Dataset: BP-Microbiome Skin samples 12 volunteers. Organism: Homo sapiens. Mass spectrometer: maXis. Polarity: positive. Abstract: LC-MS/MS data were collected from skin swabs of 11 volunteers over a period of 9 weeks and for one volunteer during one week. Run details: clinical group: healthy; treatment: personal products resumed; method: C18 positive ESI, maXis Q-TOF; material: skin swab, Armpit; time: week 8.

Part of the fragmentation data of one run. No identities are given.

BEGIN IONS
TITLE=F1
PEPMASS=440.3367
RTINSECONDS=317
95.102 434
109.103 223
122.078 271
140.904 266
144.098 271
147.118 348
175.031 266
216.915 429
248.141 326
265.080 277
279.150 315
279.233 255
291.218 266
315.905 212
355.887 271
359.169 201
360.326 233
382.254 223
423.453 217
423.931 228
438.120 239
440.332 999
END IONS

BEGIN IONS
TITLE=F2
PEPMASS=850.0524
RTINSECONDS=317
135.117 598
226.959 521
271.151 546
359.086 376
376.897 384
377.237 376
483.354 512
494.753 401
562.741 410
581.249 512
649.416 580
677.045 401
695.988 410
724.238 598
784.989 487
807.992 999
809.028 572
810.020 384
811.424 367
813.447 495
847.294 427
850.043 580
END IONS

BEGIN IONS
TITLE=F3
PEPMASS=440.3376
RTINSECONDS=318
95.085 311
107.966 166
115.075 70
135.001 221
139.151 241
147.116 266
153.124 266
175.033 50
193.159 156
231.093 171
233.222 151
251.106 120
261.156 176
261.217 236
279.236 226
309.126 171
317.383 30
397.225 166
407.256 266
426.296 211
438.336 266
440.333 999
END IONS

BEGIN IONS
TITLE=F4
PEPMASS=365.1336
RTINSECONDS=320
98.082 833
101.057 651
150.062 545
203.103 848
251.172 681
255.011 197
263.067 212
294.938 999
303.199 197
305.137 605
305.172 923
306.966 439
347.322 802
363.238 757
END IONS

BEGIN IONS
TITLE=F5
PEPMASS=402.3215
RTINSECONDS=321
95.083 442
109.099 449
125.096 333
132.988 333
189.048 536
231.919 43
245.066 333
292.890 166
328.180 159
341.177 376
364.061 434
366.283 427
387.189 442
399.399 246
400.246 217
402.320 999
END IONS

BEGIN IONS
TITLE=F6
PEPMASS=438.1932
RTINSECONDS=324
124.087 229
134.049 284
140.072 235
183.136 371
193.118 65
201.167 180
247.109 224
251.131 284
303.123 246
324.954 349
332.226 191
365.720 191
367.265 213
379.871 180
382.176 175
402.269 164
404.153 273
421.251 175
424.263 180
431.430 33
435.171 136
438.199 999
END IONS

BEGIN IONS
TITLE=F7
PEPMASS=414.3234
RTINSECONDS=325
119.085 948
135.085 342
165.088 285
225.145 388
231.126 274
251.122 200
281.133 234
293.193 223
325.850 188
332.215 240
350.243 354
355.872 205
357.194 171
358.224 200
368.245 257
370.996 183
379.251 200
381.263 194
395.132 234
397.193 245
399.228 234
414.327 999
END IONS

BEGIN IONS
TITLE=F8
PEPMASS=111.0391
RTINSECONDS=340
79.018 895
87.001 820
99.014 999
END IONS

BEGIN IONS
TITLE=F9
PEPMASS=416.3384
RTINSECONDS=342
85.028 999
99.043 361
109.103 512
111.003 546
140.070 512
175.021 722
204.121 403
209.156 344
227.163 403
274.062 437
288.926 537
296.849 453
349.277 319
359.121 630
360.119 319
363.302 294
373.223 311
379.290 369
383.152 428
399.252 302
414.355 403
416.337 487
END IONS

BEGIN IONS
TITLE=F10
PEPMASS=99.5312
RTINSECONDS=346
79.018 535
88.024 999
97.027 606
END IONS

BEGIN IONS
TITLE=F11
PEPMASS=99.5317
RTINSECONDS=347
88.022 746
89.021 666
91.026 813
97.029 999
END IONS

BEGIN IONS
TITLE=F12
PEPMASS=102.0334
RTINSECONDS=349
88.021 999
91.033 524
91.119 483
97.028 741
97.047 524
END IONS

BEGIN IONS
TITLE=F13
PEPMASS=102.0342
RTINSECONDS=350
88.020 503
97.031 455
99.532 999
END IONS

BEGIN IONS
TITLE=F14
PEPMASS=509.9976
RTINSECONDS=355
140.067 999
250.914 490
278.895 258
285.178 384
288.957 377
302.234 377
329.247 417
332.976 245
337.263 278
375.240 331
377.137 298
381.135 417
381.318 351
391.281 304
406.169 284
429.314 602
445.151 251
450.688 284
480.483 397
507.498 562
507.655 410
507.995 357
END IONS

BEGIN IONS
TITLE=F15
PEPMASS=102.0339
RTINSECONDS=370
82.924 162
88.022 999
END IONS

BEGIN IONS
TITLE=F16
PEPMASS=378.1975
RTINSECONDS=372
96.086 200
147.048 333
163.076 149
238.170 184
250.087 220
297.242 999
297.899 118
298.243 758
299.244 195
299.372 61
300.112 138
333.147 271
341.291 174
344.866 292
378.199 184
END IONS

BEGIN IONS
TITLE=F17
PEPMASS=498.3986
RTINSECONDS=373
115.105 335
141.126 292
161.104 401
171.999 292
173.151 926
174.154 416
175.128 547
191.081 357
317.153 343
340.227 328
361.138 343
366.138 379
394.176 343
413.874 306
421.132 365
480.230 372
481.367 547
483.345 445
495.297 350
496.572 525
496.771 292
498.394 999
END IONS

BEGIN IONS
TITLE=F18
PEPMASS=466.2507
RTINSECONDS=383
125.103 87
129.058 123
172.012 61
195.101 90
201.181 85
223.142 74
246.213 103
286.068 101
289.217 67
308.134 105
343.258 80
365.137 92
371.157 90
385.293 999
385.373 80
386.296 517
387.294 87
406.181 58
418.810 114
447.356 63
454.197 63
460.173 87
END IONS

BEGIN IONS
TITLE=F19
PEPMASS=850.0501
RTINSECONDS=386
167.104 285
177.115 341
287.145 436
299.933 424
324.843 278
339.160 303
365.137 405
396.215 285
411.310 354
445.000 285
457.891 278
478.811 297
482.144 272
488.217 278
497.356 360
530.855 310
548.729 291
556.097 341
678.023 354
807.997 999
809.011 443
813.231 285
END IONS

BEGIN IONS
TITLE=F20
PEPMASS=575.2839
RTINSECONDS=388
105.079 435
149.024 333
166.093 353
205.088 313
208.048 299
213.116 272
254.133 449
305.206 299
365.127 428
371.165 387
383.234 306
413.045 333
439.236 340
451.372 360
455.327 292
456.327 292
489.158 340
495.396 272
540.388 367
557.335 272
572.473 313
575.280 999
END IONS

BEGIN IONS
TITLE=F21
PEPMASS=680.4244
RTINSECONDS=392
89.062 500
97.102 590
125.096 459
133.088 410
140.070 418
155.145 393
158.969 565
167.106 532
177.113 893
248.834 418
273.105 426
329.250 491
343.115 401
451.274 500
479.285 532
481.241 434
485.997 532
583.433 893
600.467 737
601.467 999
612.218 450
634.232 483
END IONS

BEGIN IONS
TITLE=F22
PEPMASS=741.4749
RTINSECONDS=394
133.091 256
163.112 289
221.132 283
227.121 310
241.068 363
396.259 331
413.195 305
452.690 256
472.909 246
479.163 347
495.974 305
506.048 347
517.335 390
552.755 283
593.181 256
616.604 251
618.101 256
627.459 401
644.494 999
645.497 289
659.501 289
711.031 320
END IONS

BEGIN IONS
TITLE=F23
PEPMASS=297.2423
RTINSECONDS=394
95.083 922
114.129 722
136.124 846
137.088 231
149.024 892
169.123 953
175.147 661
184.832 477
233.113 846
265.145 722
267.078 861
275.110 784
275.146 384
275.288 215
279.234 999
281.167 584
289.092 92
END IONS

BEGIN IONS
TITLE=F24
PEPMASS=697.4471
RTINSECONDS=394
147.115 487
175.149 428
213.227 420
239.183 437
288.913 411
301.135 428
337.091 411
349.214 378
361.153 353
396.884 361
415.262 504
424.996 395
452.953 369
496.116 386
539.400 369
600.474 881
601.465 353
605.494 353
605.914 428
630.743 353
680.427 411
697.443 999
END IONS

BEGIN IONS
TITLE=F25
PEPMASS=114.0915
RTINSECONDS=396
113.069 205
113.819 401
113.967 290
114.093 999
END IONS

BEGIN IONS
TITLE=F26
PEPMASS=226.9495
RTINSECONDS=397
90.979 999
113.967 448
129.092 431
130.126 388
158.969 465
181.973 370
184.984 336
191.175 465
191.208 749
END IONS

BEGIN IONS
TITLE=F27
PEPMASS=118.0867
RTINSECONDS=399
100.023 132
118.086 999
END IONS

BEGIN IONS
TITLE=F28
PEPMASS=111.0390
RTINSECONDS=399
84.966 982
97.010 914
97.026 203
111.041 999
END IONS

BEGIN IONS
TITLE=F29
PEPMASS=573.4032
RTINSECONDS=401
86.104 486
91.069 716
102.067 406
107.067 548
142.093 522
189.124 486
199.128 486
225.110 575
265.161 442
309.185 504
311.125 468
315.255 416
324.893 566
358.849 424
377.102 548
427.767 592
430.972 530
472.809 477
521.331 424
564.567 451
564.886 999
571.409 468
END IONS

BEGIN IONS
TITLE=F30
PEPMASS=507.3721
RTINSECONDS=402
89.059 469
99.085 394
125.099 477
133.087 863
173.148 386
199.115 379
208.148 719
213.221 462
221.139 379
226.974 394
291.734 447
328.872 538
347.715 394
389.972 401
401.308 386
410.871 394
413.146 379
414.760 447
419.315 394
490.848 492
498.492 424
498.855 999
END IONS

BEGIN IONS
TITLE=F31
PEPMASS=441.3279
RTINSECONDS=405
85.100 458
89.057 541
103.074 466
111.116 450
133.084 999
146.090 491
153.092 500
188.098 483
213.220 458
221.166 516
243.147 475
265.167 932
292.227 608
300.915 533
302.891 425
316.230 833
340.716 475
341.206 450
348.731 475
432.802 458
433.818 516
435.303 475
END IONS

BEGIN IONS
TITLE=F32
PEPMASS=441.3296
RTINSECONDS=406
85.101 999
89.062 653
95.085 706
124.080 759
131.076 559
133.083 972
184.141 586
195.128 653
250.936 719
257.242 932
301.050 626
340.201 693
383.181 626
385.873 706
419.217 639
421.149 613
432.811 906
433.298 773
433.815 826
435.296 706
439.282 719
439.317 559
END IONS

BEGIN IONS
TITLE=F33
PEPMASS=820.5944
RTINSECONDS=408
87.042 325
117.089 349
131.069 396
133.093 444
139.048 428
336.909 571
339.285 452
353.215 412
370.874 349
383.175 349
410.049 507
459.176 523
472.351 396
474.349 317
522.298 349
531.350 404
646.699 420
727.291 349
733.275 428
782.312 325
799.964 389
820.596 999
END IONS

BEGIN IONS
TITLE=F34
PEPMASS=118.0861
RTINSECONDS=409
116.307 17
118.087 999
END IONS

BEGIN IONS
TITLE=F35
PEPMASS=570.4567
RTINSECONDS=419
113.135 126
117.091 117
133.086 324
177.116 273
178.113 110
183.209 156
209.119 140
239.081 107
262.136 126
283.174 168
284.929 114
316.219 126
327.104 131
329.199 128
367.280 107
421.369 131
459.159 126
539.496 110
553.431 280
553.512 124
554.436 133
570.454 999
END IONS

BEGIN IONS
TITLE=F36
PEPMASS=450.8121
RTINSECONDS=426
127.148 202
133.084 198
140.065 231
155.098 239
166.093 215
188.101 248
199.120 235
222.964 206
243.150 268
245.116 206
264.876 248
316.931 210
321.751 198
339.256 215
348.732 285
351.197 227
369.298 999
370.298 359
380.883 239
395.326 223
431.323 293
442.300 256
END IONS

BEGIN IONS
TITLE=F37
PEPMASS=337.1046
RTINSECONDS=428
80.947 379
83.085 508
136.085 387
147.120 314
193.115 338
225.184 48
263.255 145
283.234 234
299.187 500
314.818 48
319.285 314
319.313 475
334.156 258
337.105 999
END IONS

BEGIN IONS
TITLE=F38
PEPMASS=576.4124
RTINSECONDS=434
89.062 147
133.086 129
175.107 98
203.094 185
229.148 124
257.076 124
265.161 93
341.158 124
416.344 93
436.249 103
479.398 118
480.408 93
496.418 309
497.425 103
527.321 100
542.303 149
547.337 111
556.422 131
573.470 147
574.401 124
574.820 131
576.414 999
END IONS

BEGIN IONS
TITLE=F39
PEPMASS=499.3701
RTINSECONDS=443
89.058 467
159.969 443
199.209 556
207.968 403
208.140 548
217.199 435
225.945 411
239.131 491
246.865 451
265.171 483
285.280 572
299.163 532
306.754 524
345.176 435
384.734 556
392.749 500
480.416 435
491.496 451
493.340 443
493.821 508
497.361 999
499.378 733
END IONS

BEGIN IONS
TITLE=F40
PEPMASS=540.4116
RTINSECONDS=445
169.192 690
177.112 675
197.231 901
221.136 802
248.163 718
248.915 605
280.997 858
281.047 746
323.962 887
333.168 647
337.752 999
399.236 858
407.272 943
409.083 647
415.246 633
493.410 746
498.501 971
523.423 647
523.507 887
533.846 858
536.145 619
540.406 957
END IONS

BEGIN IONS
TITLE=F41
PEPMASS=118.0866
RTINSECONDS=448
93.962 231
97.950 54
118.086 999
END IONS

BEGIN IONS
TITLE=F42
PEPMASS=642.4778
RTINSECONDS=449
117.089 467
133.084 742
155.019 339
173.148 385
175.091 504
199.030 541
220.932 440
289.230 495
299.193 522
320.857 348
331.266 367
341.261 339
376.863 440
388.811 412
412.819 532
455.312 339
511.370 623
557.683 376
603.002 568
632.441 312
639.405 513
642.485 999
END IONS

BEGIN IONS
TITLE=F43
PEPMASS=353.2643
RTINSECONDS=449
78.903 453
99.065 671
121.098 655
141.024 640
146.947 421
153.959 515
188.095 890
189.157 531
226.944 999
228.060 562
245.066 796
310.301 640
330.015 484
338.001 890
338.173 234
351.290 687
END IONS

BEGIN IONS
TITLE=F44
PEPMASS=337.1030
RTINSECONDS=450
80.948 395
80.963 574
107.088 447
125.027 410
126.937 194
268.271 358
278.828 224
279.975 388
298.891 253
319.388 201
321.312 336
321.676 112
321.847 336
322.043 157
322.329 291
335.047 134
335.189 380
337.105 999
END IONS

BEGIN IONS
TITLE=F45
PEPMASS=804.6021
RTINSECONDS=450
132.079 623
133.092 446
177.110 999
194.931 319
199.072 333
205.199 333
274.167 354
323.179 333
460.242 319
482.734 425
486.252 354
492.770 305
495.302 369
579.377 383
580.377 468
595.381 361
638.651 340
677.475 347
684.790 418
734.298 319
801.477 376
804.602 900
END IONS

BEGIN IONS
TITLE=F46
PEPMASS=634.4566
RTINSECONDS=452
89.064 188
98.033 165
132.073 157
269.180 123
283.254 148
287.141 126
287.286 129
288.241 126
313.253 227
349.269 118
358.826 112
361.267 143
397.320 171
413.336 118
517.303 148
559.181 148
602.499 126
615.484 140
631.510 151
632.376 151
632.436 112
634.458 999
END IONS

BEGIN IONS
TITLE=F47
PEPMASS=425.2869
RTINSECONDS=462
81.068 159
123.112 135
158.964 215
179.182 96
183.136 114
185.005 144
201.048 147
243.851 126
270.840 120
281.180 135
284.909 63
288.920 135
297.254 120
307.255 54
309.178 135
352.300 114
391.328 150
407.011 141
408.332 135
425.287 999
END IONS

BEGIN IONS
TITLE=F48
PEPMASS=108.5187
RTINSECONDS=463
97.012 743
98.011 512
108.517 999
END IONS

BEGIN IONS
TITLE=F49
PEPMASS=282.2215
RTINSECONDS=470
115.071 228
134.093 98
163.145 228
183.877 186
221.137 190
265.268 158
282.222 999
END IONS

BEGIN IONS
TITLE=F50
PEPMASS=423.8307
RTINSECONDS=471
108.084 359
115.114 706
116.116 335
117.090 622
133.082 867
140.133 437
151.107 395
173.154 580
173.180 437
174.164 377
175.132 622
175.152 425
195.123 544
214.157 449
231.199 515
233.178 377
238.157 335
382.300 359
405.366 999
406.373 497
407.308 353
407.336 335
END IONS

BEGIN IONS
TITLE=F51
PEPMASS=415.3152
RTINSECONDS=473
99.045 392
101.098 352
108.088 599
115.078 384
115.112 536
117.092 999
143.071 559
175.130 775
175.157 471
193.145 408
197.060 336
210.971 384
261.211 368
301.139 328
301.322 352
315.230 368
359.139 352
369.830 384
377.206 360
380.313 400
413.266 767
413.324 751
END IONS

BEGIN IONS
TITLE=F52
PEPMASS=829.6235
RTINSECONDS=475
101.098 199
115.078 84
115.112 630
116.016 95
116.119 169
117.092 418
118.094 80
159.139 98
173.153 999
174.156 232
175.134 217
181.159 85
231.195 453
233.173 153
249.205 175
289.237 344
291.215 114
307.251 213
347.278 111
365.288 102
426.330 81
829.622 123
END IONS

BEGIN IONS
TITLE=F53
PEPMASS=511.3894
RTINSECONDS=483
129.092 453
133.093 527
140.067 472
157.126 999
175.134 462
199.145 407
206.137 481
208.146 426
242.849 435
251.179 472
270.886 527
283.171 453
290.727 583
313.201 416
319.747 444
322.711 546
440.854 583
471.199 472
473.359 416
480.335 527
493.417 759
511.392 444
END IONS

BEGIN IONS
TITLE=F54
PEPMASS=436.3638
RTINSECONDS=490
81.068 416
89.060 610
134.091 371
161.087 548
172.108 371
184.888 999
187.150 477
233.912 504
252.870 433
261.821 442
299.283 451
302.165 583
309.220 354
321.163 575
346.008 460
391.332 875
391.359 389
407.336 539
419.344 380
420.363 699
420.389 601
436.363 504
END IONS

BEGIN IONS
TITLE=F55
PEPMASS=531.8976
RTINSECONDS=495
88.037 496
115.069 278
117.102 840
157.123 410
175.134 364
185.888 284
196.104 390
203.129 351
215.163 331
233.183 370
269.249 311
271.194 457
291.229 284
348.728 311
391.360 404
407.312 357
437.480 364
460.690 291
461.753 337
495.838 337
509.821 304
529.411 999
END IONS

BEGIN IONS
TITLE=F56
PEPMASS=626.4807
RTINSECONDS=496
133.082 426
135.108 418
177.110 516
183.212 352
212.247 336
217.079 360
221.134 360
226.176 450
245.172 352
252.870 360
294.894 410
296.329 434
334.851 491
355.209 360
358.879 393
442.705 369
443.805 508
529.931 410
543.790 434
562.354 336
581.467 508
626.483 999
END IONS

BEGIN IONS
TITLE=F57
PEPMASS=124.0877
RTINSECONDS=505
124.040 767
124.087 999
END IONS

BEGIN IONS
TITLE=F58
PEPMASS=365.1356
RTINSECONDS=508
90.971 272
133.096 107
154.018 215
242.850 278
252.880 322
266.140 487
303.134 228
309.959 38
329.824 107
334.982 291
337.903 234
347.304 120
363.201 259
365.136 999
END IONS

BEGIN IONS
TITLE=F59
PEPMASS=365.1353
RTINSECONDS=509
101.063 447
108.931 298
151.099 155
154.851 285
158.974 279
227.136 124
243.104 372
253.278 81
295.092 329
307.915 37
312.856 248
320.882 217
365.136 999
END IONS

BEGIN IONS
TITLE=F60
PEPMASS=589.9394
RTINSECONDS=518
99.082 656
117.089 518
131.074 355
157.123 999
175.134 451
177.118 331
178.135 319
187.131 361
195.145 403
227.898 325
233.184 584
287.169 325
293.707 349
333.165 319
337.859 391
365.139 385
412.351 379
524.352 361
562.817 391
567.344 355
587.473 421
588.416 325
END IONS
